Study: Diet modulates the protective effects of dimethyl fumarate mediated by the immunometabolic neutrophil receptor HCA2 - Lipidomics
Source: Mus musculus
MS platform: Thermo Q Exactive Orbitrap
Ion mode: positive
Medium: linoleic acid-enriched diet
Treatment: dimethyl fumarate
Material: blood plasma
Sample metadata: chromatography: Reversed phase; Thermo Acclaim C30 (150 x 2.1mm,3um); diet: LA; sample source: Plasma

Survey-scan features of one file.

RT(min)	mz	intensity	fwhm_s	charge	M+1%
18.31	784.703	3.4e5	13	1	49
18.31	922.724	3.1e5	19	1	61
18.35	767.617	9.7e6	26	-	-
18.35	762.662	9.1e6	29	1	53
18.35	769.624	1.4e6	26	1	20
18.35	783.594	9.4e5	24	-	-
18.35	810.720	2.6e5	17	-	-
18.35	1154.876	2.3e5	19	1	74
18.38	652.661	3.5e6	10	1	48
18.38	674.643	3.4e6	10	1	46
18.38	755.617	8.4e5	13	1	55
18.38	634.651	7.1e5	10	1	43
18.38	846.731	5.7e5	10	1	61
18.38	622.651	4.8e5	10	1	49
18.38	770.700	2.3e5	10	1	71
18.41	864.709	2.8e6	11	1	62
18.41	869.664	2.3e6	11	1	61
18.41	1612.234	2.0e6	8	1	122
18.41	750.662	9.0e5	13	1	42
18.41	1469.269	4.5e5	8	1	114
18.41	645.489	4.3e5	9	1	46
18.41	1562.242	4.3e5	10	1	118
18.41	633.523	3.9e5	10	1	42
18.41	763.606	2.9e5	8	1	63
18.41	885.638	2.8e5	11	1	59
18.41	659.504	2.8e5	9	1	52
18.41	699.536	2.5e5	8	1	42
18.41	806.741	2.4e5	10	-	-
18.45	833.584	3.1e6	9	1	60
18.45	854.677	1.6e6	11	1	55
18.45	840.687	1.5e6	9	1	66
18.45	853.683	8.6e5	11	-	-
18.45	713.551	6.9e5	8	1	55
18.45	777.619	5.7e5	10	1	57
18.45	718.669	4.0e5	16	1	44
18.45	603.442	3.4e5	10	1	42
18.45	671.504	3.3e5	9	1	54
18.45	535.379	2.3e5	9	-	-
18.45	727.567	2.2e5	8	-	-
18.45	739.567	2.2e5	8	1	63
18.48	941.807	8.2e5	15	1	67
18.48	696.687	4.6e5	14	1	45
18.51	967.822	1.8e6	25	-	-
18.51	969.828	4.4e5	13	1	25
18.51	871.736	2.2e5	18	-	-
18.53	686.643	3.2e6	8	1	47
18.53	646.651	1.9e6	9	-	-
18.53	687.570	1.1e6	13	1	53
18.53	664.661	8.5e5	9	1	50
18.53	991.795	6.6e5	11	1	54
18.53	1012.771	5.4e5	9	1	76
18.53	369.352	4.8e5	43	-	-
18.53	1588.257	4.5e5	7	1	125
18.53	1034.754	3.4e5	9	1	90
18.53	845.719	2.2e5	20	-	-
18.53	648.657	2.2e5	12	-	-
18.58	809.607	1.5e6	9	1	71
18.61	820.651	1.0e6	7	-	-
18.61	1512.220	5.4e5	6	-	-
18.61	543.441	4.0e5	9	-	-
18.63	814.692	4.2e6	8	-	-
18.63	859.698	2.5e6	12	1	76
18.67	759.589	8.3e6	16	1	49
18.67	738.729	7.8e6	13	1	55
18.67	854.743	4.4e6	11	1	70
18.67	467.374	2.3e6	12	-	-
18.67	947.578	1.6e6	12	-	-
18.67	789.618	1.0e6	20	-	-
18.72	721.633	1.2e7	9	1	38
18.72	753.670	5.8e6	12	1	54
18.72	779.687	4.8e6	12	1	69
18.72	1506.213	3.5e6	9	1	78
18.72	1454.199	2.9e6	16	1	88
18.72	811.600	2.8e6	16	1	73
18.72	768.699	1.4e6	9	-	-
18.72	802.575	1.2e6	20	-	-
18.72	265.571	1.1e6	12	-	-
18.72	353.299	8.3e5	12	-	-
18.76	733.574	1.1e7	16	1	54
18.76	840.706	4.9e6	20	-	-
18.76	495.402	4.3e6	9	-	-
18.76	1428.186	3.7e6	16	1	92
18.76	786.594	3.6e6	13	-	-
18.76	1480.202	3.4e6	15	1	97
18.76	717.534	1.6e6	18	-	-
18.76	799.602	1.2e6	13	-	-
18.78	921.564	1.4e6	18	1	55
18.78	853.576	9.2e5	18	-	-
18.83	1485.302	8.1e6	9	1	114
18.83	411.346	4.0e6	9	1	17
18.83	465.393	3.6e6	13	1	35
18.83	684.613	8.2e5	22	1	42
18.87	1512.321	3.9e6	7	1	56
18.87	577.519	2.9e6	9	1	38
18.87	573.488	2.0e6	13	-	-
18.87	747.650	2.0e6	13	1	48
18.87	787.604	2.0e6	26	-	-
18.87	805.703	1.7e6	10	-	-
18.87	636.665	1.7e6	8	-	-
18.87	806.699	1.7e6	10	-	-
